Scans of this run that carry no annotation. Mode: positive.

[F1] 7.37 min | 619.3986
245.9311 152
269.9417 182
287.9521 213
289.9486 183
307.2311 175
311.9476 241
329.9605 193
331.9526 192
351.9597 187
373.9650 160
393.9723 357
413.9750 256
415.9753 253
455.9850 282
459.2784 180
475.9868 220
477.9861 999
493.9972 160
540.0029 956
540.9999 157
558.0161 471
619.4028 144

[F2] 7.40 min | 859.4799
185.0413 84
243.0822 100
301.0880 122
315.1050 183
329.1195 71
343.1375 94
369.1515 63
373.1089 115
383.1331 85
425.1789 82
471.1853 115
491.2588 78
493.2772 91
511.1756 168
549.2606 64
565.2860 69
659.3394 124
661.3524 136
662.3586 101
701.3872 96
857.4658 598
859.4804 999

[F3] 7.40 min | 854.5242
117.0703 326
129.0694 388
131.0847 478
133.1003 408
135.1164 341
147.1166 604
157.0996 306
185.1307 419
197.1311 334
215.1771 351
305.2083 336
307.2251 586
309.2417 457
315.1050 501
383.1280 396
471.1825 331
481.2058 310
511.1765 591
605.4228 420
823.4527 357
852.5049 495
854.5204 999

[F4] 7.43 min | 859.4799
185.0417 120
301.0883 132
315.1051 295
343.1368 89
369.1521 68
383.1288 184
425.1809 118
491.2584 112
493.2744 107
511.1778 381
512.1841 109
549.2322 71
607.2738 68
659.3380 116
661.3525 142
671.2970 87
701.3865 117
702.3812 90
759.3899 92
823.4572 84
857.4651 601
859.4804 999

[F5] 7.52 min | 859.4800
185.0426 76
243.0851 112
301.0897 101
309.2433 63
315.1049 124
329.1235 64
373.1077 70
401.1397 65
425.1778 84
441.1710 62
491.2624 151
493.2745 158
567.2451 65
619.3106 116
620.3117 63
621.3242 135
661.3546 141
662.3556 59
673.3137 78
701.3859 106
857.4614 236
859.4788 999

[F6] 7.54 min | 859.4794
185.0413 82
243.0837 62
301.0896 88
309.2439 75
310.2462 60
315.1038 87
329.1209 61
373.1110 79
425.1817 60
491.2587 219
493.2749 120
494.2773 68
497.1987 72
509.2315 81
521.2331 64
567.2457 96
619.3050 126
621.3234 154
631.2704 118
661.3530 65
857.4633 337
859.4804 999

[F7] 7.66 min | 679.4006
165.0903 55
205.0837 71
239.2397 75
311.2644 62
313.2701 124
355.1757 63
423.1623 104
497.3064 121
498.3128 85
499.3155 46
679.4008 999

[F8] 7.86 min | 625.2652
119.0862 56
131.0828 50
186.9640 67
269.9347 70
289.9432 54
290.9236 59
291.9418 68
305.2119 69
331.9500 55
393.9687 106
411.9777 54
413.9745 50
455.9823 73
457.9845 58
475.9934 70
540.0050 142
559.0290 55
581.2684 61
622.0289 999
623.0342 419
623.2872 164
625.2620 83

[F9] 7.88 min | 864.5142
117.0687 116
243.0803 91
315.1050 166
329.1258 116
369.1473 133
373.1058 109
387.1133 95
425.1787 188
493.2732 107
495.2952 175
529.2204 94
567.3145 173
623.3656 106
661.3448 109
663.3663 348
664.3820 125
673.3176 150
860.4840 135
861.4944 999
861.6491 112
862.4988 519
864.5096 282

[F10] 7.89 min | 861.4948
133.1006 103
185.0414 104
201.0373 86
243.0822 107
301.0887 195
309.2425 122
312.2584 90
315.1054 259
316.1079 108
369.1511 129
401.1425 92
495.2926 133
511.1809 278
565.2937 87
567.3142 237
568.3173 145
661.3527 136
662.3554 99
663.3707 214
664.3747 166
859.4783 629
861.4952 999

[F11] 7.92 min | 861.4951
185.0425 144
311.2574 118
315.1054 204
343.1423 79
369.1484 115
401.1389 86
469.2092 79
493.2773 143
495.2924 235
496.2986 111
511.1799 208
512.1743 85
553.2277 103
565.2915 83
568.3197 92
621.3202 169
622.3260 152
663.3726 299
664.3744 126
858.4669 118
859.4758 458
861.4949 999

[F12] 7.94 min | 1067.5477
135.0791 94
209.1154 141
253.1389 51
309.2079 59
495.2797 93
631.2620 88
1047.5671 52
1067.5453 999

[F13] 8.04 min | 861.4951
301.0908 187
311.2578 193
315.1019 187
329.1216 124
343.1375 89
373.1059 142
491.2577 109
493.2742 95
495.2910 243
496.2895 116
621.3215 117
622.3306 110
623.3389 223
624.3474 130
633.2811 101
634.3043 89
663.3675 399
664.3704 88
735.3824 117
815.4529 122
859.4821 202
861.4961 999

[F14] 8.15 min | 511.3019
172.0996 35
511.3029 999

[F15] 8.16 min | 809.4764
97.0296 54
131.0855 39
133.1027 46
307.2289 70
313.2681 62
471.2384 49
490.2432 45
491.2620 147
492.2692 108
507.2520 40
559.2839 121
560.2825 63
569.3387 37
608.4348 39
639.3701 89
679.4012 36
751.4254 52
777.4534 34
805.4484 46
806.4562 58
807.4630 90
809.4811 999

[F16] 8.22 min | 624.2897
476.2199 129
477.2249 131
485.2340 81
486.2036 68
503.2437 145
504.2454 89
515.2428 172
521.2528 109
531.2390 264
532.2408 128
533.2523 71
540.0039 92
549.2476 191
550.2575 272
551.2626 312
552.2660 99
559.2346 222
560.2377 99
605.2747 154
606.2764 66
622.0299 655
624.2891 999

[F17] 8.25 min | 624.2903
476.2206 91
477.2278 111
478.2331 84
485.2335 100
503.2447 182
504.2481 86
515.2428 119
521.2543 108
531.2389 351
532.2414 111
533.2518 87
549.2494 127
550.2568 322
551.2643 251
552.2670 123
559.2341 255
560.2371 99
577.2444 74
605.2762 167
606.2786 66
622.0291 172
624.2900 999

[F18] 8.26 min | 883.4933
135.0824 60
167.0793 55
243.0844 59
880.5058 57
883.4985 999

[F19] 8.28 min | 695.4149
105.0718 86
107.0859 62
119.0856 97
129.0697 64
131.0853 88
141.0687 70
143.0841 81
147.1154 58
149.0963 59
157.1006 76
158.1056 62
159.0794 60
175.1108 129
176.1153 70
183.1179 63
267.1571 83
393.2397 78
485.2918 78
660.3954 64
677.4016 135
693.4560 60
695.4143 999

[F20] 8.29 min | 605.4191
105.0697 161
163.1136 164
199.1431 175
213.1632 180
281.1917 189
307.2251 244
309.2373 171
459.2233 189
476.2138 292
503.2403 251
515.2401 190
517.2184 190
521.2234 172
531.2345 210
533.2490 164
535.2433 172
549.2468 205
550.2534 297
559.2330 382
577.2434 169
591.2571 230
605.4186 999

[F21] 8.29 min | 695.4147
105.0697 76
106.0718 89
107.0486 97
117.0712 124
119.0850 162
131.0847 79
133.1005 139
145.1022 100
155.0859 81
157.1015 156
171.1152 97
174.0609 80
175.1114 98
183.1167 87
199.1484 84
211.1463 102
223.1493 93
235.1108 98
249.1480 80
268.1653 78
677.4080 80
695.4136 999

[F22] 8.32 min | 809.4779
129.0668 40
131.0824 43
201.0804 41
307.2259 122
313.2805 40
315.1011 41
341.2054 112
472.2856 45
491.2636 162
492.2662 93
505.2393 107
543.3015 137
544.2957 67
557.2654 54
559.2803 40
560.2914 55
629.4498 71
807.4622 489
809.4763 999

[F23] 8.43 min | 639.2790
422.2475 70
451.2130 156
452.2163 81
465.2279 118
466.2337 186
467.2292 68
476.2518 80
492.2135 75
493.2579 139
494.2578 81
503.2428 152
504.2493 115
521.2554 140
536.2217 77
538.2545 182
547.2413 84
548.2455 71
565.2421 227
566.2444 120
567.2495 86
637.3028 73
639.2792 999

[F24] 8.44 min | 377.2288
156.1377 999
157.1385 106
377.2322 200

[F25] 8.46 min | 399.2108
243.0723 47
296.2944 112
297.3005 49
399.2107 999

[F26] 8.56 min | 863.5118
185.0408 68
301.0880 61
313.2702 47
315.1046 218
316.1090 53
369.1497 106
497.3086 167
498.3139 47
569.3255 201
570.3356 57
623.3551 45
624.3816 59
656.3727 61
664.4119 51
665.3852 238
666.3925 122
667.3850 49
759.4633 56
817.4592 50
859.5457 63
861.4895 77
863.5129 999

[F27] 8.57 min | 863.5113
185.0427 103
301.0894 130
313.2725 157
315.1050 362
369.1483 184
373.1091 178
377.2675 114
429.1682 92
497.3080 373
498.3133 212
569.3260 210
623.3670 120
663.4034 109
665.3875 859
666.3878 299
667.3826 161
705.4148 194
706.4119 97
799.4684 93
817.4711 92
829.4980 180
863.5097 999

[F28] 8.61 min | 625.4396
476.2199 57
477.2281 53
503.2430 40
515.2423 42
531.2388 111
532.2415 48
549.2474 55
550.2552 81
551.2618 99
559.2336 71
605.2745 76
622.0283 65
623.2872 999

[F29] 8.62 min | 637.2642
119.0856 75
187.0959 72
479.2372 66
491.2424 223
492.2488 104
501.2255 105
505.2523 101
523.2262 69
535.2319 78
537.2457 56
547.2271 71
550.2554 721
551.2578 276
552.2653 105
563.2245 163
577.2432 69
634.3653 73
635.4135 56
637.2644 999

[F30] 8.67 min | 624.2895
455.9849 114
476.2166 122
477.2286 210
485.2312 182
486.2341 122
503.2436 112
515.2416 173
516.2471 92
521.2535 150
531.2386 382
532.2424 124
540.0044 142
549.2473 163
550.2547 298
551.2609 255
552.2633 91
559.2314 277
560.2343 115
605.2756 246
606.2814 104
622.0277 999
624.2897 940

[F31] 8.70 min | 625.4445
307.2249 95
309.2424 96
477.2244 83
485.2308 45
499.2056 45
503.2382 73
504.2480 61
515.2429 70
516.2432 73
521.2536 51
522.2477 70
531.2408 105
540.0039 66
550.2595 83
551.2598 82
552.2734 50
559.2295 80
605.2675 76
622.0278 373
623.0320 79
623.2863 999
623.4213 49

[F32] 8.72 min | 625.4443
157.1013 66
307.2262 133
413.9738 59
475.9914 73
476.2206 101
477.2421 111
485.2383 84
487.2458 62
503.2483 64
531.2399 167
540.0015 106
549.2505 129
550.2521 98
551.2587 73
552.2612 59
559.2287 155
605.2745 69
622.0276 603
623.0259 292
623.2834 999
623.4210 68
625.4385 88

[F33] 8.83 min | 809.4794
133.1011 99
189.1248 71
211.1521 88
227.1399 63
313.2725 111
314.2813 88
333.2439 67
339.1927 125
341.2049 74
491.2595 100
492.2624 80
493.2724 230
505.2405 133
507.2541 162
557.2775 72
559.2868 117
631.4382 102
649.4434 80
793.4727 64
805.5158 77
807.4635 209
809.4807 999

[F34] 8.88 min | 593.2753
431.1890 81
435.2656 77
460.2368 61
478.2352 62
492.2527 69
505.2216 74
533.2527 474
534.2549 112
591.2556 72
591.3469 141
593.2746 999

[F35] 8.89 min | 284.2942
283.2188 54
284.2958 999

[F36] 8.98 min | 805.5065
116.0523 93
147.0842 102
172.1146 425
199.1439 88
243.0806 77
307.2313 77
309.2386 110
313.2726 167
315.1045 99
339.1924 81
415.1879 999
416.1885 140
417.1854 97
491.2613 82
495.2882 81
563.2813 108
607.4367 95
608.4314 80
625.4420 105
626.4512 78
787.4864 107
805.4986 273

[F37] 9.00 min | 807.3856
116.0543 112
172.1160 315
173.1178 51
415.1888 999
416.1890 218
417.1858 125
805.5031 57

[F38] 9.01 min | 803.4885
116.0523 155
147.1157 62
172.1158 448
173.1184 68
201.1339 54
204.0874 62
239.2345 52
243.0758 55
300.1462 57
309.2419 58
310.2450 75
313.2771 94
343.2493 48
393.2058 157
394.2097 44
415.1878 999
416.1924 89
417.1909 58
607.4374 107
609.4437 45
625.4354 60
803.4891 89

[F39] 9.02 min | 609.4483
129.0676 68
133.1003 83
159.1201 57
171.1220 86
177.0901 73
309.2399 54
432.1914 57
447.2135 52
460.2276 105
461.2289 175
473.2266 64
489.2672 53
517.4032 65
533.2567 444
534.2594 273
535.2665 432
536.2715 117
579.2966 68
593.3470 75
607.2903 999
607.4316 115
609.4478 191

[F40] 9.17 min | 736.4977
119.0897 95
131.0868 99
136.1200 117
137.0982 108
143.0827 96
147.1150 94
149.1299 89
159.1154 88
171.1221 90
177.1263 122
203.1761 87
213.1625 95
215.1780 200
227.1777 87
231.1711 110
232.1740 172
233.1889 313
251.2016 121
325.2405 98
377.2321 135
395.2431 999
396.2434 204

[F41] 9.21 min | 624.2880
407.2244 71
476.2166 86
477.9844 74
485.2327 84
486.2062 120
487.2108 73
500.2095 100
503.2428 126
513.2234 73
517.2532 78
535.2685 88
540.0045 73
545.2533 867
546.2561 396
547.2608 125
564.2751 169
573.2480 386
574.2494 189
605.2726 481
606.2757 124
622.0300 844
624.2885 999

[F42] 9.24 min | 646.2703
129.0586 91
343.2232 137
508.2062 90
521.1776 114
538.2279 105
539.2383 121
585.2454 412
586.2456 234
595.2275 162
597.2452 138
613.2375 108
614.2361 140
627.2631 211
646.2704 999

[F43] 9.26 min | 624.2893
422.2413 74
455.9866 75
475.2059 83
475.9928 88
476.2159 86
477.9852 80
486.2072 77
503.2408 103
535.2686 168
540.0032 194
545.2533 813
546.2567 292
547.2566 94
558.0182 76
559.2328 75
573.2465 317
574.2526 147
591.2583 84
605.2747 235
606.2780 152
622.0295 999
624.2880 792

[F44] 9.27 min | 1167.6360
310.2001 133
327.1934 68
610.3218 50
1167.6359 999

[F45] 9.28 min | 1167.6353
133.0644 72
173.0929 52
309.2052 70
610.3188 51
1163.6702 67
1165.6466 60
1167.6338 999

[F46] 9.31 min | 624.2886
289.9410 59
311.2619 94
331.9539 45
333.9499 51
351.9625 73
413.9734 60
415.9681 74
455.9897 54
457.9830 41
477.9889 59
540.0035 56
545.2526 67
546.2585 60
558.0194 46
564.2720 44
605.2737 61
609.3964 55
622.0287 999
624.2881 135

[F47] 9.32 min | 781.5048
301.0902 245
315.1067 90
373.1112 208
385.1797 237
429.1732 92
457.2034 96
495.2941 149
496.2964 103
546.4508 85
567.3145 194
568.3154 104
569.3262 164
581.3330 84
595.3442 86
639.3668 210
679.4168 81
707.4278 127
719.4313 202
720.4410 135
763.4957 101
779.4907 593
781.5066 999

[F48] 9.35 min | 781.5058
185.0414 100
243.0824 115
301.0905 159
302.0928 93
311.2603 121
373.1099 174
385.1823 149
483.2195 136
495.2940 191
496.2922 114
567.3133 185
568.3143 96
569.3260 151
595.3456 88
609.3601 98
679.4028 92
707.4315 81
719.4369 110
720.4315 152
763.4908 83
779.4911 497
781.5082 999

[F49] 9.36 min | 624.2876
229.1422 60
269.9323 51
289.9373 42
311.2587 55
351.9525 49
393.9740 80
455.9883 43
465.3563 52
475.9956 51
540.0035 96
545.2584 49
558.0167 43
609.3990 82
622.0279 999
624.2849 53

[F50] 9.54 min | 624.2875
331.9517 66
393.9691 73
455.9950 45
477.9874 54
540.0098 109
541.0068 50
558.0161 133
622.0289 999
624.2897 102

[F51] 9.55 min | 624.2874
269.9415 44
290.9290 45
331.9553 52
373.9585 56
393.9745 59
413.9731 47
455.9843 75
540.0066 121
622.0283 999
624.2939 41

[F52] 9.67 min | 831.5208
203.0534 60
237.2189 64
243.0829 162
301.0889 94
311.2546 74
315.1066 146
493.2786 60
495.2915 348
496.2916 93
497.3044 87
567.3165 68
623.3383 107
661.3915 190
662.3885 71
702.4341 64
703.3970 62
743.4319 471
744.4355 198
745.4386 69
813.5118 71
829.5028 293
831.5193 999

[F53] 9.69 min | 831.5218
97.0295 73
243.0836 112
301.0869 85
311.2545 82
315.1070 109
429.1786 59
449.2168 56
495.2909 407
496.2952 102
567.3127 136
623.3436 69
661.3906 316
662.3992 240
663.3986 117
701.4207 89
703.4083 81
743.4304 310
744.4366 203
745.4352 96
813.5176 61
829.5042 320
831.5197 999

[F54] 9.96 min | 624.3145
460.2228 61
461.2309 82
533.2546 45
561.2853 285
562.2891 183
563.2895 53
621.3075 999
622.0291 53
622.3103 706

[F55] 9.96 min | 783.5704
133.0995 60
159.1182 101
301.0915 126
301.1348 139
305.2105 71
307.2266 113
359.2549 64
373.1064 163
377.2623 63
393.2963 999
394.3005 396
413.2654 497
414.2643 166
471.2196 87
479.3400 61
497.3090 110
569.3264 94
609.4495 98
681.4128 103
766.5187 69
780.5596 73
781.4939 152

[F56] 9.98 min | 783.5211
185.0418 75
201.0355 45
301.0889 201
313.2712 94
314.2756 56
315.1016 82
373.1104 150
385.1841 181
387.1226 49
393.2971 173
413.2667 48
414.2702 55
471.2196 49
497.3065 189
498.3102 54
499.2509 46
569.3256 164
583.3420 50
597.3688 44
670.4174 42
765.5118 71
783.5215 999

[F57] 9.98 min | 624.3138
460.2261 51
461.2314 63
462.2369 51
533.2532 66
561.2850 310
562.2886 264
594.2803 41
621.3065 999
622.0273 304
622.3093 731

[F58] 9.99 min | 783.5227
181.0473 52
185.0425 74
201.0363 54
301.0892 297
313.2748 61
315.1056 69
373.1105 198
374.1127 47
377.2643 98
385.1847 186
387.1262 53
415.1572 63
429.1727 49
457.2043 58
497.3090 185
498.3133 61
569.3290 176
570.3307 94
583.3457 64
597.3595 74
639.4043 56
783.5239 999

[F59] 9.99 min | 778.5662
109.0997 41
229.1470 87
235.2071 68
239.2363 52
257.2455 46
301.0887 51
309.2427 442
310.2457 114
313.2731 999
314.2764 279
373.1105 91
373.1870 76
467.3709 411
468.3762 109
497.3070 52
547.4712 148
548.4732 42
565.4804 64
566.4789 42
611.4182 46
629.4243 57
778.5653 86

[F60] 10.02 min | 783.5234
181.0482 76
185.0427 108
201.0366 84
227.0527 46
301.0898 250
313.2715 52
314.2790 55
373.1122 175
374.1147 51
377.2646 72
385.1861 118
387.1241 65
423.2697 50
429.1757 51
457.2069 54
497.3080 180
498.3142 84
569.3284 139
570.3309 56
611.3740 52
765.5118 57
783.5237 999

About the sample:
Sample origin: Cyanobacteria
MS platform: maXis
Data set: Cyanobacteria Plate 32 33 34
MassIVE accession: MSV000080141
